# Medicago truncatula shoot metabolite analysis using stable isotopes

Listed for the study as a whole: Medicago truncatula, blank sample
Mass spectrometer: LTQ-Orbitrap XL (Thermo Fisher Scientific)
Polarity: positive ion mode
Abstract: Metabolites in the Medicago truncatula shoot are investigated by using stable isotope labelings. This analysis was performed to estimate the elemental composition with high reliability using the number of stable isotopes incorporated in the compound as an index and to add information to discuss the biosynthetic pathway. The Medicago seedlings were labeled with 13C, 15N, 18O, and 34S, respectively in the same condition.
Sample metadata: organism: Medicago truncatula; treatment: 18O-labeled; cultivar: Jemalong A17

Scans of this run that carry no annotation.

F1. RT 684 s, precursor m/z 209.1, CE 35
145.1 10
162.9 100

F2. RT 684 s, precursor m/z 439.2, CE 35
231.1 100

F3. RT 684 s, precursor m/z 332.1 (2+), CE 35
152.1 6
170.1 7
228.2 100
314.2 70

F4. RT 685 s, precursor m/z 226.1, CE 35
163.1 13
208.8 100

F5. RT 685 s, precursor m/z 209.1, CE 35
145.1 11
162.9 100

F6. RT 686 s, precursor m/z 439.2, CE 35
231.1 100

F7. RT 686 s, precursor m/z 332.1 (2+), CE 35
152.1 4
170.0 5
228.2 100
314.2 54

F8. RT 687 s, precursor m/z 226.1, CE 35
163.0 12
208.9 100

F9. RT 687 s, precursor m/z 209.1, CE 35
145.0 10
162.9 100

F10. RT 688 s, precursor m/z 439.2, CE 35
231.1 100

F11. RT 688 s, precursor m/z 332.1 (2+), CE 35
152.1 3
170.1 3
228.1 100
314.2 42

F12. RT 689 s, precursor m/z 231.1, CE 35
162.3 10
167.1 10
176.4 11
183.4 19
185.5 21
198.1 10
206.9 100
209.0 12
213.2 23
214.1 18

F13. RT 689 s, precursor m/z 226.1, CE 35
163.0 12
208.9 100

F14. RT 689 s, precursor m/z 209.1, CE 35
145.0 13
162.5 13
163.1 100

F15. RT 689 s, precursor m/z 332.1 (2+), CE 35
228.3 100
314.2 20

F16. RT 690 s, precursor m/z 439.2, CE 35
231.1 100

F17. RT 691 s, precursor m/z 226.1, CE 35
163.0 11
208.9 100

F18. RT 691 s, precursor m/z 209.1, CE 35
145.0 12
162.9 100

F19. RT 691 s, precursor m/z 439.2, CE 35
231.1 100

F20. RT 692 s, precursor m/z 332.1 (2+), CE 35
228.2 100
314.2 16

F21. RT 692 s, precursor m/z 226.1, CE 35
163.0 13
208.9 100

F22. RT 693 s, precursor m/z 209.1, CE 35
145.1 9
162.9 100

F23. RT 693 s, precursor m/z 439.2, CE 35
231.1 100

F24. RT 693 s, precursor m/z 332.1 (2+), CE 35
228.1 100
314.2 21

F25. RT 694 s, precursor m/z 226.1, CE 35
163.2 11
208.8 100

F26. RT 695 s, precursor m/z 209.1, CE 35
145.0 10
162.9 100
191.1 4

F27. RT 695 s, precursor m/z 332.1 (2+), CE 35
228.3 100
314.2 16

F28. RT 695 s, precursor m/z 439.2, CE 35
231.1 100

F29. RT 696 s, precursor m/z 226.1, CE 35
162.9 12
208.9 100

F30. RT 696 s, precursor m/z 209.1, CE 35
145.0 12
163.0 100
191.2 4

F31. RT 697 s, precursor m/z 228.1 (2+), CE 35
166.1 4
169.0 4
182.1 4
184.1 18
196.1 5
205.1 100
211.0 4

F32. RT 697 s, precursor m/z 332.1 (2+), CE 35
152.1 4
228.1 100
314.2 41

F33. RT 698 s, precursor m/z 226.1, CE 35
163.0 12
208.9 100

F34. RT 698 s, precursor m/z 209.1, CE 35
145.0 11
163.0 100
191.1 7
193.0 4

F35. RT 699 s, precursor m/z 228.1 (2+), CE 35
166.1 4
169.0 4
182.1 3
184.1 17
196.1 5
205.1 100
210.7 5

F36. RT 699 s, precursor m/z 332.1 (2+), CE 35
152.2 6
170.1 6
228.1 100
314.2 65

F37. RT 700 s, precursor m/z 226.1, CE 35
163.0 12
208.9 100

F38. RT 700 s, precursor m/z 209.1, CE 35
145.0 11
162.9 100
191.1 10
193.1 6
200.1 4

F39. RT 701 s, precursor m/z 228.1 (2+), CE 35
166.2 4
169.1 4
182.1 4
184.1 19
196.2 6
205.1 100
211.0 4

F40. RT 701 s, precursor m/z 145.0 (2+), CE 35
84.9 6
97.0 8
112.5 7
121.5 10
124.0 84
127.0 18
133.0 100
135.6 6
141.8 14
153.3 13

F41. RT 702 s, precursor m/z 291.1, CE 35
129.0 100
185.1 24
189.1 4
244.8 9
245.5 4
258.9 5
268.1 9
273.2 21
274.1 10
291.1 4

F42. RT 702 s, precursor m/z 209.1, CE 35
145.1 8
151.2 4
163.0 100
181.2 3
186.1 4
191.0 16
193.0 10
200.1 3

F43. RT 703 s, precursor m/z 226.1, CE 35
163.0 12
208.9 100

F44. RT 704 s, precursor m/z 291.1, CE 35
129.0 100
185.0 22
215.0 7
231.1 6
245.2 10
248.3 7
272.2 12
273.0 31
274.2 11
291.1 6

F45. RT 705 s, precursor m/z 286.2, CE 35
107.0 16
269.0 100

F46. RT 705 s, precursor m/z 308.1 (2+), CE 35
130.0 95
206.0 16
243.5 36
269.8 17
276.6 36
299.0 25
299.7 68
355.2 17
357.2 100
486.2 56

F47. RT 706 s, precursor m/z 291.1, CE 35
129.0 100
130.1 7
185.1 19
202.1 7
245.1 13
250.2 8
272.3 17
273.2 21
274.3 28
275.3 8

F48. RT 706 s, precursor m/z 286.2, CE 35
107.0 17
268.9 100

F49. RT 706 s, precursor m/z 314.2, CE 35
107.1 100
108.1 20
130.2 19
136.2 15
152.1 20
269.0 91
296.1 27
296.7 15
297.3 24
305.1 11

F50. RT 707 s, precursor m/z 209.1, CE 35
145.0 11
162.9 100
167.1 5
181.0 3
188.5 4
191.0 16
193.1 11
200.0 5

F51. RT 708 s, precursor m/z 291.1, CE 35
129.0 100
130.0 8
185.2 17
246.1 12
249.2 9
250.2 7
272.3 21
273.0 33
274.2 16
275.4 13

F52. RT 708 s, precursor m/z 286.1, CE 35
107.0 18
268.3 15
269.0 100

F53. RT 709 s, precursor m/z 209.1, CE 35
145.1 10
151.1 4
162.9 100
165.1 3
167.1 5
181.2 5
186.1 3
191.0 25
192.3 5
193.1 17

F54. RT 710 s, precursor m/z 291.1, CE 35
129.1 100
185.1 33
245.1 36
246.3 25
250.2 22
271.3 20
272.4 58
273.2 70
274.2 43
275.2 21

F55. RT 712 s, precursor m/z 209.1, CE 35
145.0 9
162.9 100
167.1 4
181.1 3
191.1 20
192.0 5
193.0 13

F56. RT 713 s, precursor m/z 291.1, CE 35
129.1 88
185.1 27
205.2 17
245.0 20
246.0 11
262.3 13
272.5 19
273.3 100
274.3 35
275.4 13

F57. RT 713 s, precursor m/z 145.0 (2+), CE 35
84.9 9
97.0 14
99.1 10
112.6 7
121.5 11
124.0 86
127.0 35
133.0 100
141.9 16
153.2 14

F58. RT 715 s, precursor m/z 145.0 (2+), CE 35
85.0 17
97.0 27
99.0 15
121.5 12
124.1 99
127.0 55
132.9 100
133.6 12
141.8 16
153.3 15

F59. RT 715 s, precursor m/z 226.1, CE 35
163.0 12
208.8 100

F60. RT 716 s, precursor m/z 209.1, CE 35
86.0 4
145.1 10
163.0 100
167.0 10
185.0 5
190.1 7
191.1 14
192.1 5
193.0 8
195.1 4
